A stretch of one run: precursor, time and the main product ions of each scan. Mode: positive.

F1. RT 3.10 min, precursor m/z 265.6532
intense (40-100%): m/z 155.079, 229.156
moderate (10-40%): m/z 86.091, 115.092, 126.977, 127.091, 132.096, 171.102, 183.144, 201.132, 211.115, 217.135, 218.133, 229.131, 230.153, 252.130, 256.156, 257.138

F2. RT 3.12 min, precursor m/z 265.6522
intense (40-100%): m/z 115.085, 120.077, 127.091, 132.101, 155.079, 178.096, 186.107, 217.130, 245.124, 256.150
moderate (10-40%): m/z 86.100, 127.056, 156.072, 193.083, 209.161, 219.147, 220.116, 229.165

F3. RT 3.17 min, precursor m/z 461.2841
intense (40-100%): m/z 229.152, 245.115, 461.287
moderate (10-40%): m/z 110.068, 116.069, 167.122, 169.139, 178.127, 186.168, 198.129, 210.087, 215.142, 217.130, 223.152, 230.162, 251.156, 252.154, 295.186

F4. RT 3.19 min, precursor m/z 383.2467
intense (40-100%): m/z 244.128
moderate (10-40%): m/z 116.071, 147.075, 169.137, 185.165, 211.140, 213.159, 229.149, 245.131, 310.210, 326.243
faint (0-10%): m/z 183.151, 192.079, 209.102, 215.128, 227.102, 326.209, 338.208

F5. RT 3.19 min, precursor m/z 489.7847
intense (40-100%): m/z 229.153, 326.206
moderate (10-40%): m/z 116.070, 173.128, 201.123, 226.117, 327.210, 340.159, 453.250
faint (0-10%): m/z 227.105, 230.115, 230.156, 243.107, 244.127, 328.213, 425.247, 426.240, 454.260

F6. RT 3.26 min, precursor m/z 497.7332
intense (40-100%): m/z 116.071
moderate (10-40%): m/z 136.076, 217.117, 230.078, 233.127
faint (0-10%): m/z 117.072, 137.082, 171.151, 185.056, 199.146, 231.115, 244.096, 261.121, 279.137, 328.129, 358.134, 359.125, 376.188

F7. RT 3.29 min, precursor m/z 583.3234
intense (40-100%): m/z 116.072, 229.157
moderate (10-40%): m/z 120.079, 167.084, 183.148, 197.128, 203.103, 215.136, 230.152, 245.116, 263.133, 326.204, 327.207, 343.153, 410.197, 440.252, 580.323, 583.327

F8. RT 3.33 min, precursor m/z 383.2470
intense (40-100%): m/z 116.071, 213.160, 229.159, 244.130, 260.160, 357.208
moderate (10-40%): m/z 120.080, 185.152, 189.082, 214.172, 219.081, 226.112, 227.128, 245.127, 263.082, 269.125, 310.192, 381.211

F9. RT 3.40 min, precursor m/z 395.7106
intense (40-100%): m/z 229.155, 237.130
moderate (10-40%): m/z 166.062, 230.160, 247.142, 286.180, 350.212, 376.196
faint (0-10%): m/z 116.069, 120.082, 183.149, 220.110, 233.126, 238.141, 251.148, 261.132, 305.196, 329.151

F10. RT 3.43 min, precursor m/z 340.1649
intense (40-100%): m/z 234.122, 340.166
moderate (10-40%): m/z 235.130
faint (0-10%): m/z 86.094, 102.052, 116.070, 117.080, 136.059, 177.125, 184.073, 214.138, 215.118, 219.090, 222.062, 233.120, 267.165, 278.151, 293.104

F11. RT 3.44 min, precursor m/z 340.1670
intense (40-100%): m/z 234.125
moderate (10-40%): m/z 116.073, 129.071, 144.079, 158.055, 177.072, 179.130, 183.056, 188.077, 191.126, 205.097, 209.039, 217.140, 233.110, 235.070, 246.117, 252.153, 312.167

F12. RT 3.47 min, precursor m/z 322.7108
intense (40-100%): m/z 116.070, 178.132
moderate (10-40%): m/z 163.095, 187.121, 190.108, 231.037, 251.066, 278.044, 291.225, 312.218, 319.207, 321.193
faint (0-10%): m/z 132.096, 172.138, 179.112, 183.113, 234.016, 247.193

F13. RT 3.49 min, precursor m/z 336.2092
intense (40-100%): m/z 120.081, 132.102, 199.144
moderate (10-40%): m/z 86.096, 167.119, 171.147, 195.112, 197.129, 217.131, 279.172, 314.186
faint (0-10%): m/z 121.085, 126.055, 133.108, 245.127, 294.181, 296.186, 297.203

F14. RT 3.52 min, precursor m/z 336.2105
intense (40-100%): m/z 120.081, 132.095, 171.149, 199.142
moderate (10-40%): m/z 86.097, 121.079, 188.152, 195.111, 197.120, 212.137, 217.127, 234.134, 245.100, 279.180, 283.136, 296.195, 314.178, 334.145

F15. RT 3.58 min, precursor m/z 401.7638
intense (40-100%): m/z 229.156, 251.148
moderate (10-40%): m/z 116.071, 223.155, 230.159, 234.122, 364.232, 376.199
faint (0-10%): m/z 132.102, 166.057, 178.135, 197.132, 211.143, 233.141, 244.130, 252.155, 261.135, 279.133

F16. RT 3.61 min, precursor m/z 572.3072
intense (40-100%): m/z 229.152, 230.113
moderate (10-40%): m/z 171.150, 183.148, 197.096, 217.135, 230.155, 244.129, 344.162, 344.187, 572.315
faint (0-10%): m/z 118.082, 195.117, 215.143, 229.113, 305.149, 316.174, 342.180

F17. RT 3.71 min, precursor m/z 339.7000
intense (40-100%): m/z 116.070, 212.119
moderate (10-40%): m/z 185.106, 195.091, 325.202
faint (0-10%): m/z 86.098, 117.071, 166.086, 183.154, 196.086, 213.125, 223.088, 240.092, 244.131, 280.184, 283.159, 323.108, 326.149

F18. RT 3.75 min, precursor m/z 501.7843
intense (40-100%): m/z 229.153, 383.228
moderate (10-40%): m/z 120.080, 185.165, 211.144, 213.160, 217.133, 230.157, 245.134, 286.175, 376.225, 384.236
faint (0-10%): m/z 116.072, 186.168, 233.132, 261.126, 279.169, 399.201

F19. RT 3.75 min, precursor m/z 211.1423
intense (40-100%): m/z 163.124, 190.051
moderate (10-40%): m/z 126.054, 137.100, 138.120, 183.149

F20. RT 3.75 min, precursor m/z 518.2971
intense (40-100%): m/z 116.071, 229.156, 518.301
moderate (10-40%): m/z 211.143, 219.135, 226.118, 230.164, 237.072, 245.115, 255.133, 261.068, 295.109, 308.204, 309.142, 342.182, 359.199, 498.246, 516.300

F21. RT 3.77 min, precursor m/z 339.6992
intense (40-100%): m/z 116.071
moderate (10-40%): m/z 117.071, 185.100, 195.092, 196.175, 211.122, 212.121, 228.101, 230.094, 237.112, 265.190, 292.197, 294.131, 321.239, 325.205, 338.185
faint (0-10%): m/z 159.098, 280.174

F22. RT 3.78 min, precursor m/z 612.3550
intense (40-100%): m/z 229.153, 245.112, 298.212, 344.181
moderate (10-40%): m/z 116.072, 183.151, 199.138, 227.105, 229.127, 230.115, 231.113, 244.129, 287.148, 299.216, 326.210, 395.266, 428.218, 612.351

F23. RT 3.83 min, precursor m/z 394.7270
intense (40-100%): m/z 229.157, 316.168
moderate (10-40%): m/z 116.071, 166.078, 172.111, 174.120, 185.052, 220.182, 223.138, 229.112, 247.131, 257.129, 276.174, 299.144, 317.158, 320.161, 375.183, 378.227

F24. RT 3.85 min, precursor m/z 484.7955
intense (40-100%): m/z 197.122, 217.109, 229.151, 298.184
moderate (10-40%): m/z 120.078, 132.105, 133.103, 153.063, 169.135, 199.108, 215.133, 224.128, 244.132, 308.182, 397.246, 407.239, 408.165, 474.278

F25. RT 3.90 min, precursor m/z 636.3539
intense (40-100%): m/z 120.086, 166.081, 215.143, 229.115, 229.156, 233.171, 456.273, 491.248
moderate (10-40%): m/z 116.067, 201.121, 217.120, 226.123, 233.130, 244.130, 245.116, 265.149, 266.160, 633.350

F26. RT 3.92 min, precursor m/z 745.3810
intense (40-100%): m/z 229.155
moderate (10-40%): m/z 170.141, 229.126, 230.115, 230.161, 244.127, 245.116, 261.117, 263.142, 277.164, 344.168, 358.202, 499.226, 517.237, 583.294, 743.355, 743.450, 745.371

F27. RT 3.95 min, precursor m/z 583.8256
intense (40-100%): m/z 227.102, 229.158, 241.155, 342.179, 344.183
moderate (10-40%): m/z 183.112, 195.114, 199.109, 213.161, 230.115, 245.132, 246.134, 343.186, 345.185, 360.188, 427.274, 455.264, 472.290

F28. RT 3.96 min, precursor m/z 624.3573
intense (40-100%): m/z 229.155, 622.026
moderate (10-40%): m/z 188.144, 199.110, 215.142, 230.116, 230.151, 245.117, 287.931, 344.165, 622.371
faint (0-10%): m/z 229.097, 246.128, 252.133, 261.120, 283.133, 331.956, 341.173

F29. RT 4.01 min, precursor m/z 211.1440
intense (40-100%): m/z 183.149
moderate (10-40%): m/z 89.066, 114.095, 127.091

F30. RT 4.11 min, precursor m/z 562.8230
intense (40-100%): m/z 229.155, 344.182
moderate (10-40%): m/z 118.089, 171.148, 172.099, 199.096, 199.141, 200.139, 217.118, 218.125, 230.114, 245.119, 284.124, 345.173, 360.190, 455.264, 472.253, 561.301

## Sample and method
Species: Staphylococcus warneri
Acquired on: maXis
Sample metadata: setting: healthy human skin isolate; material: bacterial culture supernatant extract; extract: methanol; medium: Tryptic Soy Broth
Data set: Staphylococcus healthy skin isolates
